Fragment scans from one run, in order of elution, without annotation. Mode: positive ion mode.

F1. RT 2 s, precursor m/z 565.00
mass      rel. int.
-------------------
149.023   100
119.086   30
113.964   27
101.023   23
72.938    20
172.861   18
121.028   16
107.087   15
95.048    15
97.970    15
81.071    14
265.798   14
305.155   14
432.091   13
97.068    12
91.053    12
212.838   12
265.188   11
137.063   11
270.928   11
75.049    10
96.087    10
196.999   10
204.839   10
84.938    9
155.089   9
104.106   9
242.074   9

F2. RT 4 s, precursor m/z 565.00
mass      rel. int.
-------------------
149.021   100
105.069   45
143.074   33
106.989   32
113.963   30
107.086   24
131.086   24
341.014   24
137.058   24
165.067   24
244.256   23
81.070    23
176.961   22
147.998   22
119.085   22
83.085    22
191.004   20
116.918   20
220.876   20
145.061   19
281.042   19
104.107   19
190.872   19
175.076   19
122.034   18
123.080   18
93.072    18
135.081   18

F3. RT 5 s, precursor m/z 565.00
mass      rel. int.
-------------------
149.023   100
117.072   34
149.093   34
281.048   33
101.021   27
265.010   27
121.030   26
115.052   26
341.014   25
220.873   25
221.082   24
129.071   23
516.384   22
83.088    22
109.100   21
128.869   21
145.098   20
55.055    20
79.054    19
248.979   19
97.967    18
123.115   18
213.864   18
152.049   18
156.972   17
95.049    16
91.055    15
231.100   15

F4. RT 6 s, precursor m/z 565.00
mass      rel. int.
-------------------
149.020   100
113.967   37
131.084   29
114.945   24
149.026   24
91.053    24
109.099   23
101.024   21
105.069   21
133.098   19
141.960   19
327.334   19
190.996   19
157.096   17
138.065   17
73.047    17
146.990   17
97.967    16
132.958   16
98.961    15
170.000   15
119.025   15
121.101   15
145.064   15
167.919   15
213.126   15
414.268   15
190.870   14

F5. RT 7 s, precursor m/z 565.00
mass      rel. int.
-------------------
149.020   100
172.856   30
91.054    23
81.068    22
72.937    20
84.960    19
138.964   18
93.069    18
121.027   18
173.866   18
137.092   18
113.961   17
150.903   16
207.097   16
133.097   16
109.098   15
144.866   15
265.982   14
180.999   14
475.672   14
73.047    13
101.021   13
248.989   13
129.058   13
235.131   12
157.897   12
219.055   11
71.086    11

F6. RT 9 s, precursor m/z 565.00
mass      rel. int.
-------------------
149.023   100
172.863   26
101.023   21
77.041    21
207.101   20
113.964   19
95.084    18
83.085    17
133.926   15
102.091   15
73.049    15
341.022   15
138.963   15
141.996   14
192.881   14
92.060    14
109.100   13
169.918   13
162.877   13
155.087   12
72.936    12
152.067   12
71.085    12
188.908   12
194.961   12
149.976   12
155.074   12
198.027   12

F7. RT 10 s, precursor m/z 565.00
mass      rel. int.
-------------------
149.023   100
95.084    77
149.017   49
105.069   41
113.963   41
109.099   37
77.041    30
118.076   29
115.049   28
119.048   28
96.960    27
224.076   27
121.027   26
121.101   26
69.071    25
111.043   25
135.114   25
172.863   24
281.059   23
97.967    23
122.983   23
173.861   23
172.857   22
70.073    22
137.055   22
209.872   21
249.022   21
151.039   20

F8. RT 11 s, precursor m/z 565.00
mass      rel. int.
-------------------
149.024   100
119.087   70
149.029   50
172.865   41
109.101   36
121.028   30
81.070    26
113.967   24
131.085   24
416.742   23
93.069    23
113.958   22
295.186   21
169.098   21
329.112   21
341.022   21
517.087   20
91.054    19
141.970   19
171.085   19
163.112   18
135.117   18
137.057   18
170.000   18
142.013   17
313.123   17
551.501   17
558.319   17

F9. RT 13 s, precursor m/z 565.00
mass      rel. int.
-------------------
149.023   100
172.862   62
101.023   50
97.968    33
69.070    32
318.797   29
149.013   28
138.065   27
96.963    26
121.028   24
248.993   23
71.927    23
281.047   22
84.962    21
105.033   20
131.086   20
91.054    20
121.102   20
130.938   19
178.078   17
74.955    17
113.964   17
95.087    17
65.041    17
111.115   17
137.049   17
120.957   16
159.115   16

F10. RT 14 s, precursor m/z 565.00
mass      rel. int.
-------------------
149.021   100
81.070    38
120.972   38
172.860   35
137.057   33
101.025   32
162.873   32
113.962   30
149.014   27
180.992   26
96.964    24
357.060   24
283.041   23
231.138   23
133.913   22
95.088    22
204.833   22
283.069   22
158.105   21
383.688   21
107.090   20
145.068   20
251.184   20
189.092   19
113.098   19
111.081   19
182.110   19
156.089   19

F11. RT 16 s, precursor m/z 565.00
mass      rel. int.
-------------------
149.020   100
107.086   78
91.055    59
111.044   47
172.857   45
134.097   45
95.086    42
265.854   40
96.961    40
151.026   38
149.030   34
119.086   33
341.022   31
198.930   31
145.102   30
337.289   29
72.937    28
97.965    28
115.947   27
177.072   27
113.965   27
107.056   26
283.053   25
121.030   24
149.909   24
115.060   23
110.101   22
129.070   22

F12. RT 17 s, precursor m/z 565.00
mass      rel. int.
-------------------
149.021   100
101.025   49
91.055    29
133.100   17
97.970    16
281.052   16
500.735   15
81.065    15
267.137   15
331.118   14
210.988   13
141.956   13
149.976   13
134.095   13
194.997   12
111.043   12
168.927   12
138.969   12
115.056   11
295.837   11
341.011   11
357.070   11
78.040    11
320.796   11
138.067   10
133.924   10
134.101   10
209.878   10

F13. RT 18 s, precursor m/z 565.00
mass      rel. int.
-------------------
149.023   100
101.024   40
111.120   29
137.058   23
93.071    22
107.085   22
151.079   21
84.959    21
130.930   20
121.030   20
77.038    20
114.949   20
95.087    19
134.092   19
218.871   18
97.968    18
88.075    17
109.103   17
203.142   16
180.098   16
150.921   16
132.907   15
165.066   15
281.055   15
96.961    14
208.011   14
130.075   14
160.910   14

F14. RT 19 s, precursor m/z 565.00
mass      rel. int.
-------------------
149.023   100
151.923   12
109.099   12
190.998   11
95.086    11
156.959   10
150.023   10
195.082   10
107.082   10
356.071   10
113.965   9
174.900   9
141.070   8
161.868   8
123.124   8
173.866   8
91.054    8
138.063   8
209.012   8
249.982   8
114.945   7
170.867   7
463.165   7
146.072   7
101.021   7
119.083   7
201.039   7
95.050    7

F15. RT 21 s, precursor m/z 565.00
mass      rel. int.
-------------------
149.023   100
97.967    28
150.022   26
77.038    20
172.861   17
121.021   17
248.988   16
281.054   16
394.330   16
266.014   13
129.054   13
205.012   12
167.911   12
121.031   11
148.052   11
217.855   11
90.949    10
96.961    10
233.845   10
135.104   10
173.870   10
128.063   10
370.352   10
123.895   9
91.064    9
104.959   9
138.065   9
341.018   9

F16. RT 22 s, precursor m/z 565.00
mass      rel. int.
-------------------
149.023   100
113.963   30
83.086    27
145.102   27
101.022   27
119.087   21
95.084    21
91.053    20
71.090    20
129.882   19
172.863   19
77.040    18
72.938    17
227.100   16
233.132   16
123.084   16
81.070    16
98.982    16
138.064   16
205.015   16
207.032   14
212.153   14
123.117   14
157.099   14
159.852   14
532.878   14
77.036    14
149.047   13

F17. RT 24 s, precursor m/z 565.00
mass      rel. int.
-------------------
149.024   100
101.023   47
149.045   41
172.865   34
109.100   34
81.073    33
107.086   25
167.922   25
93.068    25
259.863   25
127.868   24
121.098   23
137.057   23
121.025   22
173.048   22
173.872   21
178.982   20
114.948   20
181.015   20
113.960   20
410.912   19
113.968   19
105.072   19
424.514   19
122.949   18
128.872   18
189.130   18
101.060   17

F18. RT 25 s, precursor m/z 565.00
mass      rel. int.
-------------------
149.024   100
101.024   47
95.087    32
110.069   32
93.069    29
121.029   29
281.049   23
113.963   21
355.076   19
111.046   18
282.049   18
132.908   18
98.984    17
77.037    17
144.870   17
143.865   16
220.874   16
221.084   16
97.973    15
122.033   15
123.002   14
131.087   14
285.289   14
183.083   14
109.101   14
193.125   14
84.960    14
97.967    14

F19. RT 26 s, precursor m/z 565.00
mass      rel. int.
-------------------
149.024   100
77.040    24
201.046   23
172.865   20
96.958    18
105.036   17
341.017   16
105.072   14
149.000   14
97.101    13
281.058   13
97.969    12
134.092   12
150.025   11
207.099   11
122.038   11
147.081   11
149.096   10
392.296   10
73.030    10
311.165   10
120.953   9
121.029   9
113.968   9
226.085   9
274.807   9
248.982   9
442.517   9

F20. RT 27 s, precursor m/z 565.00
mass      rel. int.
-------------------
149.024   100
134.097   72
91.053    69
101.024   62
81.069    46
97.969    38
204.841   33
109.103   33
174.988   33
341.015   31
135.083   31
113.967   30
167.918   27
146.063   26
216.010   26
159.120   26
121.026   26
72.938    25
149.910   25
248.992   25
150.951   25
207.079   24
149.098   23
187.061   22
78.996    22
189.129   22
201.891   22
111.046   21

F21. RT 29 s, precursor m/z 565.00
mass      rel. int.
-------------------
149.022   100
95.089    31
172.865   29
281.045   27
96.958    24
77.040    24
119.085   24
125.135   23
83.051    20
121.029   20
149.013   19
84.961    19
281.057   19
81.070    19
156.890   18
137.057   18
325.318   17
109.102   17
91.051    15
117.939   15
269.984   15
209.865   14
195.974   14
128.000   14
179.086   14
453.194   14
74.951    13
96.939    13

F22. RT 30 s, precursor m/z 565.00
mass      rel. int.
-------------------
149.021   100
119.083   31
172.862   28
72.936    22
151.024   20
210.012   20
97.967    20
81.068    19
130.932   17
151.148   17
105.068   16
129.071   16
138.967   16
196.079   16
92.058    15
164.052   15
178.997   15
150.027   14
199.073   14
282.043   14
119.087   13
117.966   13
130.080   13
225.036   13
111.045   13
176.884   13
150.910   13
107.086   13

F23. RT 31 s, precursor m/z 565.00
mass      rel. int.
-------------------
149.025   100
172.864   31
113.966   26
81.071    26
221.082   25
117.072   20
69.069    16
389.278   15
131.086   15
147.119   15
232.906   15
331.798   14
101.024   14
243.069   14
175.073   13
168.925   13
97.103    13
281.049   13
104.104   12
413.685   12
111.968   11
128.871   11
129.021   11
207.097   11
106.063   11
159.114   11
91.046    11
188.904   11

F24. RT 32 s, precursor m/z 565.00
mass      rel. int.
-------------------
149.023   100
109.104   24
113.961   22
111.042   19
119.085   19
104.107   16
128.061   16
121.099   16
133.118   15
149.007   15
248.997   13
295.138   13
311.161   13
132.967   12
248.987   12
145.064   11
509.818   11
105.029   11
81.070    11
250.965   10
82.069    10
422.251   10
83.083    9
137.063   9
77.036    9
117.071   9
117.936   9
151.019   9

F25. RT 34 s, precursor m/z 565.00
mass      rel. int.
-------------------
149.020   100
119.081   31
281.044   26
101.022   24
172.862   23
77.037    22
81.071    20
109.063   20
141.070   19
122.036   18
208.905   18
248.984   17
263.167   16
255.137   16
172.856   16
139.113   16
138.963   15
105.073   15
112.952   14
134.094   14
93.069    14
139.071   14
88.952    14
157.099   14
122.031   13
250.901   13
123.967   13
109.969   13

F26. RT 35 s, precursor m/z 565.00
mass      rel. int.
-------------------
149.022   100
77.038    41
81.069    41
121.028   34
248.990   32
101.021   32
84.960    31
138.068   31
283.060   31
114.945   30
190.083   28
85.101    28
114.985   27
134.096   27
121.103   26
468.747   26
105.068   25
119.086   25
291.138   25
104.106   24
107.084   22
250.999   22
507.660   22
331.153   21
156.974   21
160.972   21
518.080   21
194.108   20

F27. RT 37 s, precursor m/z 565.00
mass      rel. int.
-------------------
149.024   100
101.023   32
95.087    28
95.053    25
81.069    25
192.986   21
172.863   21
109.102   20
137.058   20
109.065   19
141.067   19
115.053   18
402.862   18
133.100   17
207.104   17
71.930    15
267.022   15
130.947   14
73.044    14
188.122   14
155.992   14
190.872   13
91.055    13
101.027   13
98.982    13
121.063   13
71.093    13
217.801   13

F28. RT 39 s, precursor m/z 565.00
mass      rel. int.
-------------------
149.023   100
101.022   32
81.068    30
113.965   28
95.087    26
156.975   21
73.043    19
186.922   19
204.084   18
121.107   18
234.916   18
88.077    18
109.097   18
132.919   18
119.086   17
93.065    17
136.075   17
96.939    16
315.844   16
170.867   16
163.114   15
129.883   15
97.064    15
121.028   14
150.916   14
85.104    14
153.078   14
128.066   14

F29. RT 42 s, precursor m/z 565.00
mass      rel. int.
-------------------
149.023   100
134.101   31
149.032   29
95.085    28
101.024   28
113.964   22
172.862   18
176.115   17
374.702   17
155.986   17
147.121   16
352.063   16
113.958   15
201.053   14
226.029   14
71.085    13
180.024   13
93.071    13
117.092   12
364.783   12
138.067   12
156.974   11
109.104   11
157.100   11
212.829   11
77.040    11
137.065   11
129.072   11

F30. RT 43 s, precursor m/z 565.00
mass      rel. int.
-------------------
149.024   100
149.033   43
172.863   37
105.069   32
113.966   30
138.965   29
97.969    25
123.119   25
81.065    23
395.290   22
277.001   22
77.040    21
72.936    21
110.074   20
207.010   20
281.051   20
321.880   20
107.088   19
173.103   19
185.804   18
160.995   18
245.979   18
311.162   18
170.114   18
389.875   18
93.070    17
100.957   17
149.099   17

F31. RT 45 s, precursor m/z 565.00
mass      rel. int.
-------------------
149.025   100
69.072    48
95.086    34
133.102   28
93.071    25
172.865   23
134.100   22
94.046    20
101.021   20
272.867   19
96.961    19
274.807   19
152.902   18
320.811   18
179.108   17
282.055   17
355.072   16
352.759   16
119.087   16
318.794   16
113.967   16
248.997   15
84.962    15
173.976   15
101.027   15
121.029   15
270.777   15
123.118   14

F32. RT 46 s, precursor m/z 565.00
mass      rel. int.
-------------------
149.025   100
101.024   30
105.071   27
101.060   22
111.120   22
111.044   18
95.050    18
95.085    17
108.092   16
207.096   14
97.970    14
195.102   14
245.827   14
263.162   13
74.952    13
131.088   12
77.039    12
184.909   12
207.038   12
129.069   12
119.083   11
159.115   11
267.997   11
324.874   11
178.078   11
137.965   11
196.038   11
429.093   11

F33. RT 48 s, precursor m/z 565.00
mass      rel. int.
-------------------
149.025   100
97.969    33
111.045   27
281.048   27
113.966   25
91.056    25
95.082    23
93.056    23
138.884   22
133.098   21
121.031   21
81.072    20
167.919   20
228.898   19
113.961   18
156.863   18
427.226   18
201.043   17
95.048    17
84.087    16
288.792   16
96.942    15
267.005   15
96.959    14
165.978   14
392.887   14
101.058   14
101.026   14

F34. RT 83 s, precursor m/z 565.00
mass      rel. int.
-------------------
107.073   100
120.080   76
149.023   67
134.096   55
127.051   48
112.050   40
223.080   39
146.097   38
91.054    38
101.024   36
147.106   35
132.080   34
121.092   33
162.088   32
158.097   31
365.104   31
136.064   31
164.107   29
118.066   29
131.071   29
81.071    27
106.065   27
175.033   26
117.056   26
191.003   25
148.111   25
94.064    22
109.063   22

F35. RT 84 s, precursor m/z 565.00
mass      rel. int.
-------------------
107.073   100
120.080   99
132.081   70
149.023   68
163.122   58
106.066   37
223.079   35
134.094   33
136.062   32
161.094   32
142.991   29
146.098   29
158.092   27
160.109   25
127.073   23
114.997   23
92.053    23
146.972   22
191.002   22
108.079   21
147.106   21
182.081   21
172.111   20
119.069   20
191.103   20
101.059   19
198.987   18
189.009   18

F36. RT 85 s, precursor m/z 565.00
mass      rel. int.
-------------------
149.023   100
107.072   90
120.082   81
132.080   50
113.963   48
148.076   43
163.123   43
134.096   42
91.054    41
95.085    36
191.001   33
133.100   32
101.023   31
144.082   29
170.919   28
145.101   28
158.096   26
160.989   26
147.099   25
277.005   24
124.079   24
110.975   24
121.101   23
176.105   23
159.104   23
136.060   22
121.028   22
131.075   22

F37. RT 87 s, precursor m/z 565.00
mass      rel. int.
-------------------
149.022   100
163.124   84
107.074   63
120.081   52
134.099   52
146.095   36
112.049   36
144.083   33
106.067   33
93.071    30
121.092   29
132.083   27
91.052    25
111.045   24
162.129   23
111.082   22
77.038    21
121.027   21
113.964   21
121.062   21
107.070   20
149.011   20
127.954   19
130.068   18
117.055   18
108.082   18
173.971   17
184.108   16

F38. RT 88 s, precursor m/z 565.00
mass      rel. int.
-------------------
149.025   100
163.124   78
132.081   72
107.072   68
120.082   60
106.066   48
146.091   45
109.101   42
134.096   42
113.962   39
131.074   39
146.099   36
95.049    35
79.054    35
101.025   35
77.038    32
171.109   32
151.036   30
215.065   29
179.111   28
136.058   28
81.070    27
195.085   27
167.079   27
248.995   26
83.047    25
133.009   24
122.071   23

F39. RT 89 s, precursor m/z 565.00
mass      rel. int.
-------------------
149.024   100
107.072   53
113.963   51
163.123   41
121.089   35
136.923   35
179.119   35
281.049   30
132.079   30
105.069   29
160.114   29
133.089   26
112.051   24
190.997   23
117.058   23
101.024   23
110.974   21
134.031   20
130.064   20
106.069   20
150.028   20
120.079   19
136.060   18
180.963   18
267.026   17
144.078   17
102.997   17
150.089   17

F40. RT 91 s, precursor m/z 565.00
mass      rel. int.
-------------------
149.023   100
163.121   69
113.963   54
134.096   52
107.073   39
120.081   37
162.090   35
132.079   34
121.090   25
81.070    23
112.054   20
133.100   20
107.084   18
93.072    17
155.027   17
288.802   17
167.082   16
174.003   16
230.049   16
156.081   15
102.096   15
133.087   15
77.038    15
249.004   15
158.088   14
146.097   14
160.910   14
114.968   14

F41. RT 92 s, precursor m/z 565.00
mass      rel. int.
-------------------
163.122   100
120.081   78
149.023   67
132.080   65
101.024   43
113.963   43
162.086   36
112.048   36
77.040    33
134.096   32
136.060   32
135.084   30
145.089   27
450.718   25
133.091   25
136.924   24
91.057    23
413.812   23
105.072   23
146.096   23
110.020   22
158.093   22
95.053    21
223.978   21
142.939   20
97.065    20
123.051   20
157.108   20

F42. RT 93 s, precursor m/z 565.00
mass      rel. int.
-------------------
149.023   100
163.126   42
77.039    40
176.109   39
281.053   38
107.073   36
113.964   35
97.028    29
264.850   29
57.071    27
133.093   27
69.071    27
145.088   25
129.071   24
248.987   24
81.070    23
219.098   22
114.948   22
162.086   22
132.084   22
162.095   21
96.961    21
179.118   20
131.074   20
146.092   20
124.990   19
294.844   19
112.051   19

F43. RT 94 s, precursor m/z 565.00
mass      rel. int.
-------------------
149.023   100
163.125   73
223.817   40
141.009   36
112.050   33
113.963   32
120.081   29
81.069    26
146.099   26
72.937    26
133.087   25
190.999   24
160.918   24
281.050   23
136.063   23
248.988   22
162.097   21
225.077   21
167.069   21
277.873   21
93.034    21
123.043   21
207.030   21
136.078   20
133.100   20
272.949   20
119.085   19
85.067    19

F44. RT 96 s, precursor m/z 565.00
mass      rel. int.
-------------------
149.023   100
113.965   68
107.077   58
107.070   57
101.025   51
115.051   42
264.849   38
95.087    35
136.921   33
132.080   32
145.101   32
117.069   31
119.086   29
163.124   29
176.080   28
241.914   26
261.894   26
312.914   25
140.076   23
131.037   23
189.990   23
249.990   22
133.098   21
144.076   21
335.813   21
268.997   21
103.056   21
173.955   21

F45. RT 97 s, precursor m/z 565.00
mass      rel. int.
-------------------
149.023   100
113.965   54
93.070    54
131.086   32
143.861   27
117.070   26
149.040   25
130.077   25
191.000   24
97.011    23
147.082   23
157.009   23
91.054    22
120.959   20
137.132   20
150.030   19
240.868   19
92.058    18
102.951   18
118.067   18
83.085    18
127.076   18
282.062   18
176.902   18
250.981   17
117.061   17
109.064   17
160.099   17

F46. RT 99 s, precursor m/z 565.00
mass      rel. int.
-------------------
149.024   100
163.124   72
101.025   70
113.964   69
172.863   67
81.071    49
248.990   44
77.040    41
131.084   41
207.030   39
157.104   35
196.915   34
91.055    31
191.076   31
431.721   30
230.061   30
167.037   29
406.275   29
107.071   29
83.083    27
201.045   26
106.066   26
425.750   25
130.998   25
272.817   25
92.052    25
119.087   25
160.989   24

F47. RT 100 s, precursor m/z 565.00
mass      rel. int.
-------------------
149.023   100
113.964   42
109.102   36
191.003   31
281.050   24
121.086   21
97.968    20
134.097   19
81.071    19
265.839   19
143.087   18
248.984   18
115.959   17
224.821   17
172.863   16
197.140   16
162.091   15
73.046    15
151.977   15
172.856   15
193.124   15
117.068   15
144.075   14
248.996   14
108.903   14
508.834   14
249.832   13
176.110   13

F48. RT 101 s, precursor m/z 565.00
mass      rel. int.
-------------------
149.024   100
134.098   30
177.093   24
191.003   20
137.059   18
73.046    17
136.920   15
83.061    15
113.962   15
188.874   14
210.939   14
127.070   14
172.864   14
105.069   13
175.117   13
156.081   13
113.946   13
57.069    13
161.096   13
141.959   12
133.102   12
281.053   12
296.843   12
80.945    12
108.072   12
208.842   12
122.041   11
160.871   11

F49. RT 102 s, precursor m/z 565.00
mass      rel. int.
-------------------
123.061   100
176.097   90
113.963   86
123.054   85
191.000   80
112.050   79
162.089   63
288.088   58
95.051    55
116.964   55
149.021   52
177.095   49
136.056   48
134.099   46
106.066   46
138.058   46
136.063   45
179.111   44
266.033   44
248.989   43
133.077   42
133.966   42
144.960   42
186.967   39
133.009   38
196.030   37
278.174   37
177.105   35

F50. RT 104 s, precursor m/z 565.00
mass      rel. int.
-------------------
136.062   100
179.117   82
163.123   82
176.092   68
132.081   62
117.058   50
149.024   49
159.070   38
112.051   37
130.065   37
123.056   32
177.102   30
155.974   25
98.061    24
190.111   23
288.089   22
116.965   22
106.066   22
77.041    20
130.051   19
139.980   19
132.059   19
268.109   18
160.988   17
140.967   17
261.062   16
143.987   15
118.064   15

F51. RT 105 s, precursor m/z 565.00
mass      rel. int.
-------------------
149.022   100
179.114   72
136.062   63
132.081   60
163.122   56
176.090   44
106.063   37
177.101   37
114.997   37
127.049   36
130.065   35
118.065   34
137.060   33
113.965   32
248.990   31
129.072   30
96.963    30
171.022   30
80.049    28
150.026   28
81.068    27
84.080    26
220.979   25
92.051    25
172.957   25
112.053   25
119.031   25
443.919   24

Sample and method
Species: Actinobacteria
Mass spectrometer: Xevo G2 Q-Tof
Study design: Marine actinobacteria isolate A07A1 was obtained from marine biota and examined for antibiofilm activity.
Method: Xevo G2 Q-Tof
Data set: A07A1 Actinobacteria as Antibiofilm
Keywords: Phosphorylation
